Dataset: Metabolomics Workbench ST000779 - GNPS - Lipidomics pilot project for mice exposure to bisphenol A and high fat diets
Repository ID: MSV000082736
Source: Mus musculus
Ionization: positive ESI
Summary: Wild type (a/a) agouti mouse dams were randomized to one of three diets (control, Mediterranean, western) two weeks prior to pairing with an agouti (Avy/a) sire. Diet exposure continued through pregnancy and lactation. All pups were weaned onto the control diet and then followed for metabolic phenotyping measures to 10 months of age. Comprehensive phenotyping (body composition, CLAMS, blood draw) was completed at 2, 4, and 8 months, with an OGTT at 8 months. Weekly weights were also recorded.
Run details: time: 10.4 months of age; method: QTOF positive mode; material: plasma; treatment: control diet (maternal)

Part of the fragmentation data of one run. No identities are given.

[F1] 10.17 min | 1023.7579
{963.810, 1000}; {963.713, 344}; {942.816, 434}; {934.840, 51}; {934.782, 119}; {916.857, 76}; {915.805, 61}; {913.797, 73}; {905.757, 57}; {903.742, 102}; {878.729, 416}; {195.035, 70}

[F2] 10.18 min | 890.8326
{890.828, 423}; {601.519, 1000}; {586.594, 45}; {264.270, 52}

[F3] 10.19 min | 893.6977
{893.702, 1000}; {890.833, 596}; {890.737, 372}; {613.606, 31}; {601.517, 697}; {586.591, 96}; {264.270, 115}

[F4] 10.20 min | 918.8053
{918.816, 201}; {907.760, 938}; {906.756, 41}; {903.742, 1000}; {623.501, 41}; {603.534, 72}

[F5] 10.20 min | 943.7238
{943.721, 245}; {939.813, 1000}

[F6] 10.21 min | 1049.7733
{1049.771, 379}; {972.802, 1000}; {955.777, 100}; {673.523, 105}; {651.536, 452}; {649.519, 62}; {627.538, 83}; {625.519, 466}; {339.292, 91}; {195.036, 404}

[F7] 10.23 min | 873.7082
{871.008, 95}; {860.770, 146}; {856.748, 675}; {838.737, 107}; {604.539, 236}; {603.536, 117}; {602.522, 354}; {601.520, 266}; {600.508, 957}; {599.504, 466}; {589.521, 64}; {587.505, 86}; {578.523, 726}; {577.519, 415}; {576.507, 1000}; {575.504, 727}; {574.492, 666}; {573.488, 374}; {563.504, 149}; {561.489, 142}; {550.492, 118}; {549.486, 75}; {339.291, 60}; {313.275, 56}; {263.237, 41}; {261.223, 79}; {243.212, 43}

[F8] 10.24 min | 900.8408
{897.944, 67}; {883.767, 854}; {881.762, 53}; {865.757, 107}; {629.543, 63}; {628.537, 49}; {627.528, 127}; {626.523, 80}; {605.542, 286}; {604.539, 277}; {603.527, 955}; {602.523, 828}; {601.513, 1000}; {600.507, 700}; {599.504, 245}; {577.511, 128}; {576.507, 132}; {575.503, 75}; {340.294, 43}; {339.291, 49}

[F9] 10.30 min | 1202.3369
{1202.333, 419}; {974.818, 1000}; {957.791, 138}; {929.766, 42}; {675.536, 131}; {653.550, 264}; {651.536, 121}; {649.518, 45}; {629.548, 153}; {627.534, 347}; {625.518, 96}; {339.289, 44}

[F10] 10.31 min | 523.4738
{523.474, 318}; {473.158, 73}; {237.083, 1000}; {195.035, 697}

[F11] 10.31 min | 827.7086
{827.710, 477}; {625.519, 1000}; {549.488, 341}; {339.288, 97}

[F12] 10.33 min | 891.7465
{889.792, 513}; {879.743, 1000}

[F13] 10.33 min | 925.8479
{922.879, 59}; {908.779, 555}; {890.768, 71}; {652.539, 54}; {628.539, 94}; {627.538, 44}; {626.522, 688}; {625.519, 419}; {604.536, 1000}; {603.533, 762}; {602.523, 195}; {601.520, 115}; {576.507, 46}; {340.294, 108}; {339.290, 183}; {288.241, 71}; {287.238, 138}; {270.230, 48}; {269.227, 85}; {265.253, 43}; {203.179, 70}

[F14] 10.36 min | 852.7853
{852.783, 258}; {688.611, 105}; {629.553, 245}; {603.534, 1000}; {577.509, 45}; {369.352, 897}; {367.338, 109}

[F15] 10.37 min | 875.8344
{873.019, 80}; {858.762, 418}; {840.752, 81}; {604.535, 554}; {603.535, 391}; {602.520, 893}; {601.516, 783}; {578.519, 902}; {577.515, 695}; {576.504, 1000}; {575.500, 879}; {339.290, 44}; {313.274, 43}; {265.253, 54}; {263.237, 83}

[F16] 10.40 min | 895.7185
{895.725, 1000}; {871.766, 72}; {857.758, 567}; {839.750, 45}; {615.628, 30}; {601.511, 61}; {369.353, 27}; {265.271, 24}; {264.270, 35}

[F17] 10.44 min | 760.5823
{760.585, 139}; {719.576, 1000}; {351.230, 159}

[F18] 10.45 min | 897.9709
{888.800, 153}; {615.538, 51}; {603.537, 525}; {601.521, 177}; {591.537, 164}; {589.521, 1000}; {575.503, 73}

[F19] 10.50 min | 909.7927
{909.786, 1000}; {603.535, 540}; {577.519, 834}; {265.253, 37}

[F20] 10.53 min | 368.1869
{313.284, 1000}; {313.183, 127}; {259.241, 494}; {259.065, 354}; {257.226, 528}; {243.211, 49}; {229.916, 55}; {219.210, 171}; {219.173, 93}; {203.179, 94}; {201.166, 76}; {199.966, 51}; {189.166, 161}; {175.153, 95}; {163.153, 109}; {161.132, 97}; {159.120, 45}; {149.141, 49}; {147.117, 90}; {145.101, 65}; {133.106, 52}; {102.089, 45}

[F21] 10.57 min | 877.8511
{875.028, 52}; {860.778, 146}; {606.550, 56}; {604.536, 946}; {603.532, 705}; {580.534, 94}; {579.533, 95}; {578.520, 1000}; {577.516, 861}; {576.507, 150}; {575.503, 80}; {265.253, 60}

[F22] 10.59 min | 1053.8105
{1053.803, 342}; {943.844, 1000}; {195.036, 483}

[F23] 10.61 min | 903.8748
{900.963, 71}; {886.793, 324}; {885.789, 45}; {868.784, 45}; {630.553, 158}; {629.550, 73}; {606.550, 376}; {605.554, 335}; {604.535, 1000}; {603.531, 994}; {602.521, 445}; {601.518, 289}; {578.522, 119}; {577.520, 61}; {576.506, 71}; {575.504, 43}; {339.290, 52}; {265.253, 67}

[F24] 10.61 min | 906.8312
{906.829, 918}; {630.549, 53}; {607.548, 135}; {606.548, 361}; {605.543, 260}; {604.537, 1000}; {603.533, 534}; {602.522, 177}; {601.521, 79}

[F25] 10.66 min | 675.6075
{675.605, 610}; {671.575, 1000}; {305.248, 86}; {303.230, 131}

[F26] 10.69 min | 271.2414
{271.243, 699}; {259.242, 1000}; {259.170, 387}; {259.063, 958}; {231.209, 64}; {230.022, 72}; {218.043, 47}; {218.021, 336}; {217.018, 115}; {203.177, 136}; {203.113, 146}; {189.161, 51}; {187.972, 58}; {176.023, 98}; {175.148, 522}; {175.110, 42}; {173.132, 63}; {169.963, 76}; {161.130, 312}; {158.013, 124}; {149.134, 120}; {147.117, 103}; {145.103, 98}; {135.115, 123}; {133.102, 49}

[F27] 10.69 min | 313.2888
{313.289, 753}; {301.291, 1000}; {271.240, 277}; {260.067, 70}; {259.243, 255}; {259.064, 544}; {257.228, 42}; {222.903, 52}; {218.024, 90}; {217.190, 102}; {217.019, 316}; {215.182, 57}; {205.989, 93}; {205.197, 50}; {203.180, 68}; {189.165, 167}; {187.150, 71}; {180.977, 139}; {177.165, 110}; {175.146, 254}; {163.149, 61}; {161.132, 257}; {159.116, 109}; {149.132, 114}; {149.023, 408}; {147.116, 222}; {145.100, 140}; {137.134, 51}; {135.115, 81}; {131.083, 50}; {95.085, 51}; {91.056, 154}

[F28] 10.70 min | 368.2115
{325.987, 72}; {313.289, 889}; {313.164, 117}; {312.989, 164}; {301.290, 1000}; {301.232, 69}; {279.945, 67}; {271.242, 193}; {260.073, 86}; {259.258, 43}; {259.239, 267}; {259.171, 64}; {259.063, 307}; {257.220, 85}; {256.212, 191}; {253.182, 84}; {243.210, 62}; {226.985, 60}; {218.021, 49}; {217.192, 196}; {217.014, 274}; {203.179, 123}; {202.165, 57}; {189.162, 64}; {180.976, 54}; {175.149, 237}; {173.129, 122}; {163.150, 85}; {162.137, 135}; {161.130, 132}; {159.117, 48}; {149.132, 65}; {149.023, 176}; {147.115, 117}; {145.102, 48}; {102.093, 40}

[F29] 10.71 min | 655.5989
{655.594, 1000}; {631.565, 576}; {591.534, 191}; {384.373, 33}; {383.367, 253}; {369.353, 52}; {287.257, 120}

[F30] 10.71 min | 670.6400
{655.593, 1000}; {631.565, 258}; {591.538, 116}; {383.368, 102}; {369.351, 56}; {287.258, 123}

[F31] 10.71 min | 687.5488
{687.547, 386}; {670.565, 50}; {655.592, 1000}; {631.566, 278}; {591.538, 147}; {383.369, 96}; {372.365, 44}; {371.359, 72}; {369.353, 57}; {287.253, 85}

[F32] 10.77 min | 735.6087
{735.604, 908}; {730.650, 245}; {701.627, 562}; {666.620, 133}; {399.391, 48}; {383.368, 1000}; {369.352, 338}; {353.245, 58}; {243.212, 45}

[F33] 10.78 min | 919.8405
{919.838, 372}; {631.569, 178}; {607.567, 53}; {605.551, 1000}; {603.536, 623}; {577.518, 154}

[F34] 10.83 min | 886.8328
{871.773, 1000}; {601.517, 151}; {579.536, 121}

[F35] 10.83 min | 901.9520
{886.793, 189}; {884.779, 44}; {871.775, 1000}; {869.792, 44}; {604.537, 122}; {603.535, 74}; {602.522, 273}; {601.518, 187}; {589.555, 87}

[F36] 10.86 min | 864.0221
{651.610, 1000}; {564.550, 123}; {563.543, 83}; {383.367, 492}; {369.355, 158}; {363.327, 143}

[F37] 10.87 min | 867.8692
{865.078, 42}; {581.549, 91}; {580.537, 1000}; {579.533, 917}; {253.253, 42}

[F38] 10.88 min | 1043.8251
{1043.821, 498}; {907.840, 589}; {907.779, 1000}; {195.036, 437}

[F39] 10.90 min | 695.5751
{695.575, 387}; {673.590, 1000}; {398.387, 120}; {397.383, 68}; {305.246, 98}

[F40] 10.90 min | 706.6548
{695.648, 65}; {695.576, 1000}; {673.590, 910}; {580.542, 79}; {398.389, 256}; {397.383, 170}; {383.368, 84}; {327.233, 54}
